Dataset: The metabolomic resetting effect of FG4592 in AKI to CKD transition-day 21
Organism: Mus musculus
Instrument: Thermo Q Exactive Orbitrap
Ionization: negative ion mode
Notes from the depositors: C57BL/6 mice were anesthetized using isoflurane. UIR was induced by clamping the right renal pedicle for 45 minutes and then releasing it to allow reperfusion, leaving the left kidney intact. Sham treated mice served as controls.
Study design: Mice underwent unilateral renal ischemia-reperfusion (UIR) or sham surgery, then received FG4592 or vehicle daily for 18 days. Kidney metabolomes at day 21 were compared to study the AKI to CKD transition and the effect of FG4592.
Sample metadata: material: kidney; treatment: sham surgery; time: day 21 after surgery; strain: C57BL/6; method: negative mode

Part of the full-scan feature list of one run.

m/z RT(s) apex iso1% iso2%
206.155 657 4.0e4 - -
293.177 657 3.1e4 - -
115.919 657 3.9e5 - -
335.060 657 1.5e5 18 -
213.149 657 1.2e5 - -
141.066 657 3.0e4 - -
275.097 657 2.8e4 - -
252.161 657 2.6e4 - -
255.124 658 6.8e4 - -
324.102 658 5.5e4 - -
195.810 658 4.8e4 - -
324.022 658 4.4e4 - -
136.998 659 3.6e5 - -
272.187 659 2.8e5 16 -
167.836 659 2.0e5 - -
171.831 659 1.0e5 - -
621.251 659 6.9e4 67 -
197.807 659 6.8e4 - -
213.879 659 5.5e4 - -
210.931 659 4.9e4 - -
335.183 659 4.3e4 - -
161.081 659 3.0e4 - -
173.828 659 2.8e4 - -
122.023 659 4.7e5 - -
142.050 659 3.7e5 - -
169.833 659 1.9e5 - -
383.212 659 9.9e4 - -
353.201 659 8.4e4 - -
158.060 659 6.4e4 - -
125.899 659 4.6e4 - -
285.208 659 3.8e4 - -
393.229 659 3.7e4 - -
149.987 659 3.3e4 - -
351.041 659 3.1e4 - -
137.966 659 3.0e4 - -
307.192 659 2.6e4 - -
278.140 660 4.6e4 - -
273.135 660 4.2e4 - -
199.805 660 3.4e4 - -
377.086 660 3.0e4 - -
184.097 660 2.9e4 - -
127.075 660 2.6e4 - -
118.015 660 2.8e4 - -
145.069 661 2.8e4 - -
150.049 662 3.0e4 - -
115.919 662 4.2e5 - -
135.970 662 3.9e5 - -
255.059 662 2.6e4 - -
114.055 663 3.5e5 - -
188.035 663 2.7e4 - -
136.998 663 4.1e5 - -
190.014 663 7.1e4 - -
254.177 663 6.1e4 - -
125.899 663 5.9e4 - -
329.162 663 3.0e4 - -
299.099 664 4.5e4 - -
162.030 664 3.1e4 - -
169.050 664 2.6e4 - -
99.044 664 2.7e4 - -
125.034 665 3.0e5 - -
131.034 665 2.8e5 - -
104.042 665 1.4e5 - -
136.014 665 3.2e4 - -
217.030 665 2.9e4 - -
201.124 665 2.9e4 - -
118.028 665 2.9e4 - -
126.055 665 2.7e4 - -
148.043 665 4.8e5 - -
88.039 665 2.8e5 - -
201.906 665 6.8e4 - -
209.118 665 6.3e4 - -
249.150 665 3.2e4 - -
192.928 665 3.1e4 - -
124.050 665 2.9e4 - -
378.277 665 2.8e4 - -
324.022 665 2.7e4 - -
125.899 666 5.2e4 - -
174.055 666 3.3e4 - -
176.046 666 2.6e4 - -
351.041 666 2.6e4 - -
199.036 666 3.0e4 - -
420.244 666 2.8e4 - -
207.102 667 7.0e4 - -
196.984 667 5.3e4 - -
181.062 667 3.2e4 - -
189.076 667 2.9e4 - -
152.071 667 3.0e4 - -
208.054 667 2.8e4 - -
627.251 667 9.1e4 59 -
302.089 667 3.6e4 - -
247.134 668 3.0e4 - -
141.055 668 2.9e4 - -
115.919 669 4.7e5 - -
142.050 669 4.1e5 - -
136.998 669 3.9e5 - -
137.023 669 3.7e5 - -
121.028 669 3.6e5 - -
151.025 669 3.0e5 - -
383.212 669 4.2e4 - -
255.085 669 3.2e4 - -
174.886 669 3.0e4 - -
269.089 669 2.9e4 - -
190.050 669 2.7e4 - -
119.946 670 7.9e4 - -
125.899 670 4.6e4 - -
250.018 670 3.1e4 - -
158.911 670 2.7e4 - -
112.016 670 2.7e4 - -
271.062 671 2.7e5 14 -
205.087 671 5.6e4 - -
150.041 671 2.9e4 - -
113.988 671 2.6e4 - -
263.129 671 2.6e4 - -
122.024 671 3.9e5 - -
174.076 671 3.0e4 - -
343.996 671 2.9e4 - -
218.950 671 2.7e4 - -
88.002 672 5.2e4 - -
159.055 672 3.0e4 - -
123.055 672 2.9e4 - -
296.187 672 1.0e5 - -
333.208 672 8.7e4 - -
134.888 673 3.8e4 - -
274.881 673 2.7e4 - -
404.105 673 2.6e4 - -
248.961 673 2.9e4 - -
278.141 674 1.0e5 - -
125.899 674 5.1e4 - -
153.066 674 3.1e4 - -
176.011 674 2.6e4 - -
218.963 674 2.6e4 - -
142.050 675 4.0e5 - -
335.187 675 5.2e4 - -
253.145 675 3.0e4 - -
144.029 675 2.8e4 - -
270.890 675 2.7e4 - -
154.014 675 2.6e4 - -
162.055 675 3.4e5 - -
309.993 675 1.4e5 - -
236.105 675 8.3e4 - -
166.993 675 2.9e4 - -
346.170 676 9.6e4 - -
327.967 676 5.0e4 - -
157.013 676 3.1e4 - -
173.828 676 2.9e4 - -
87.007 676 4.8e5 - -
356.173 676 5.1e4 - -
306.999 676 4.3e4 - -
430.978 676 4.2e4 - -
315.161 676 4.0e4 - -
334.996 676 3.8e4 - -
115.919 676 5.0e5 - -
256.072 676 4.5e5 25 -
136.998 676 4.2e5 - -
127.014 676 1.6e5 - -
223.101 676 8.0e4 - -
221.154 676 5.3e4 - -
545.065 676 4.2e4 - -
245.044 676 3.9e4 - -
291.991 676 3.8e4 - -
329.153 676 3.0e4 - -
542.338 676 2.9e4 - -
253.075 676 2.6e4 - -
178.993 676 2.6e4 - -
142.923 676 1.8e5 - -
150.888 676 1.7e5 - -
310.990 676 6.4e4 - -
125.899 676 4.4e4 - -
210.066 676 4.4e4 - -
393.102 676 3.9e4 - -
221.118 676 3.6e4 - -
257.820 676 3.2e4 - -
220.147 676 3.0e4 - -
209.067 677 5.7e5 6 -
188.092 677 3.0e4 - -
134.024 677 2.9e4 - -
117.927 678 4.2e5 - -
94.979 678 5.5e4 - -
265.145 678 5.3e4 - -
269.132 678 4.8e4 - -
272.170 678 4.6e4 - -
353.000 678 3.1e4 - -
197.118 678 2.8e4 - -
351.041 678 2.6e4 - -
189.030 678 3.2e4 - -
115.058 678 3.2e4 - -
113.059 678 2.6e4 - -
88.039 678 2.4e5 - -
322.180 678 1.0e5 - -
332.209 678 9.2e4 - -
599.256 678 8.2e4 60 -
349.199 678 8.0e4 - -
256.192 678 5.9e4 - -
125.898 678 4.5e4 - -
422.259 678 3.6e4 - -
115.919 679 4.7e5 5 -
146.965 679 4.3e5 - -
142.050 679 4.1e5 - -
125.034 679 3.1e5 - -
225.113 679 9.8e4 - -
263.129 679 3.8e4 - -
274.881 679 2.6e4 - -
136.998 680 4.3e5 - -
134.888 680 4.9e4 - -
249.150 680 3.8e4 - -
183.076 680 2.8e4 - -
127.896 680 2.7e4 - -
193.061 680 2.7e4 - -
163.003 680 2.6e4 - -
197.045 680 2.6e4 - -
198.077 680 3.1e4 - -
329.162 680 2.8e4 - -
123.055 680 2.6e4 - -
342.175 681 5.9e4 - -
174.055 681 2.9e4 - -
290.141 682 4.1e4 - -
152.046 682 3.1e4 - -
278.982 682 3.1e4 - -
211.082 682 2.7e4 - -
137.966 682 2.6e4 - -
142.050 683 4.1e5 - -
117.018 683 3.7e5 - -
202.051 683 1.3e5 - -
333.023 683 1.2e5 - -
223.101 683 1.0e5 - -
124.050 683 3.2e4 - -
184.915 683 2.7e4 - -
151.889 684 3.2e4 - -
261.150 684 4.6e4 - -
248.080 684 4.2e4 - -
241.181 685 3.7e4 - -
199.134 685 2.9e4 - -
161.081 685 2.7e4 - -
309.172 685 9.7e4 - -
271.062 685 3.6e4 - -
449.152 686 5.9e4 - -
176.035 686 4.2e4 - -
169.086 686 3.7e4 - -
162.982 686 3.2e4 - -
220.083 686 2.7e4 - -
244.138 686 1.3e5 - -
275.130 686 3.9e4 - -
453.286 686 3.3e4 - -
139.039 686 2.6e4 - -
235.101 687 1.7e5 13 -
247.134 687 4.2e4 - -
407.281 687 3.5e4 - -
183.102 688 3.2e4 - -
317.117 688 3.2e4 - -
424.239 688 3.2e4 - -
299.260 688 2.9e4 - -
447.137 688 6.9e4 - -
364.217 688 5.0e4 - -
199.036 688 3.5e4 - -
377.087 688 2.9e4 - -
269.089 688 2.8e4 - -
189.076 688 2.7e4 - -
216.854 689 2.1e5 - -
323.022 689 1.5e5 - -
171.831 689 1.4e5 - -
323.224 689 1.2e5 - -
213.880 689 7.7e4 - -
325.019 689 6.0e4 - -
515.086 689 5.9e4 - -
194.902 689 5.5e4 - -
188.056 689 4.1e4 - -
291.161 689 3.3e4 - -
177.055 689 2.8e4 - -
141.066 689 2.8e4 - -
169.833 690 2.6e5 - -
167.836 690 2.5e5 - -
305.098 690 3.6e4 - -
439.106 690 3.2e4 - -
173.828 690 3.1e4 - -
339.218 690 3.1e4 - -
267.161 690 3.0e4 - -
153.066 690 2.9e4 - -
475.037 690 2.8e4 - -
434.259 691 4.5e4 - -
438.217 691 2.8e4 - -
255.823 691 2.7e4 - -
371.173 691 1.4e5 25 -
125.899 691 5.9e4 - -
112.003 691 5.7e4 - -
311.187 691 3.6e4 - -
235.134 691 3.1e4 - -
435.205 691 3.0e4 - -
184.097 691 2.7e4 - -
137.966 691 2.6e4 - -
124.039 692 4.2e5 - -
117.927 692 3.8e5 - -
144.066 692 2.8e5 9 -
352.980 692 8.1e4 - -
238.072 692 6.4e4 - -
279.125 692 5.2e4 - -
166.015 692 3.9e4 - -
180.059 692 3.2e4 - -
159.077 692 2.9e4 - -
324.227 692 2.6e4 - -
116.034 693 2.7e5 - -
129.018 693 2.7e5 - -
165.055 693 1.3e5 - -
102.955 693 5.3e4 - -
154.014 693 2.8e4 - -
176.046 693 2.8e4 - -
243.124 693 2.6e4 - -
126.018 693 2.7e5 - -
142.923 693 2.0e5 - -
201.906 693 7.8e4 - -
134.888 693 5.9e4 - -
254.177 693 4.6e4 - -
597.241 693 4.0e4 - -
136.014 693 3.3e4 - -
283.104 693 3.2e4 - -
256.847 693 3.0e4 - -
150.041 693 2.9e4 - -
144.915 693 2.8e4 - -
385.224 694 4.9e5 19 -
125.899 694 5.0e4 - -
149.987 694 3.6e4 - -
448.220 694 3.2e4 - -
146.965 694 3.9e5 - -
344.155 694 7.8e4 - -
185.010 694 5.2e4 - -
239.068 694 3.8e4 - -
705.300 694 3.1e4 - -
180.972 694 2.7e4 - -
136.998 695 4.5e5 - -
171.019 695 7.0e4 - -
150.000 695 4.1e4 - -
169.015 695 3.3e4 - -
431.194 695 2.9e4 - -
129.975 696 5.7e4 - -
109.039 696 3.7e4 - -
174.886 696 3.3e4 - -
235.101 697 1.6e5 15 -
126.055 697 2.6e4 - -
125.898 697 4.3e4 - -
181.025 697 2.6e4 - -
142.050 698 4.0e5 - -
249.150 698 7.7e4 - -
152.001 698 2.8e4 - -
136.998 699 4.7e5 - -
556.312 699 6.5e4 - -
223.046 699 4.0e4 - -
393.017 699 3.4e4 - -
564.333 699 3.2e4 - -
283.111 699 6.4e4 - -
241.120 699 2.9e4 - -
158.060 699 2.8e4 - -
444.189 700 4.3e4 - -
99.044 700 2.8e4 - -
87.007 700 4.3e5 - -
337.090 700 5.5e4 - -
149.987 700 4.0e4 - -
88.969 700 3.1e4 - -
215.877 700 2.7e4 - -
329.234 701 1.5e5 24 -
203.111 701 1.1e5 - -
119.024 701 3.6e4 - -
400.999 701 3.2e4 - -
152.071 701 3.1e4 - -
179.046 701 3.0e4 - -
213.088 701 2.9e4 - -
192.103 701 2.8e4 - -
272.884 702 4.9e5 - -
192.911 702 2.8e5 - -
323.022 702 2.3e5 - -
274.094 702 2.2e5 12 -
217.854 702 1.8e5 - -
171.831 702 1.6e5 - -
277.145 702 1.4e5 - -
259.101 702 1.4e5 - -
275.151 702 1.1e5 - -
351.219 702 1.1e5 - -
333.208 702 1.1e5 - -
147.065 702 1.0e5 - -
208.934 702 9.6e4 - -
325.019 702 8.7e4 - -
638.250 702 8.2e4 - -
214.859 702 7.4e4 - -
434.259 702 6.5e4 - -
475.036 702 5.1e4 - -
283.192 702 5.0e4 - -
213.149 702 4.4e4 - -
438.217 702 4.2e4 - -
394.264 702 4.0e4 - -
543.106 702 3.7e4 - -
189.861 702 3.5e4 - -
401.132 702 3.5e4 - -
343.996 702 3.2e4 - -
175.061 702 3.0e4 - -
197.118 702 2.7e4 - -
167.836 702 3.2e5 - -
169.833 702 3.2e5 - -
196.903 702 2.1e5 - -
215.165 702 1.5e5 22 -
294.832 702 1.3e5 - -
273.884 702 1.3e5 - -
515.086 702 1.0e5 55 57
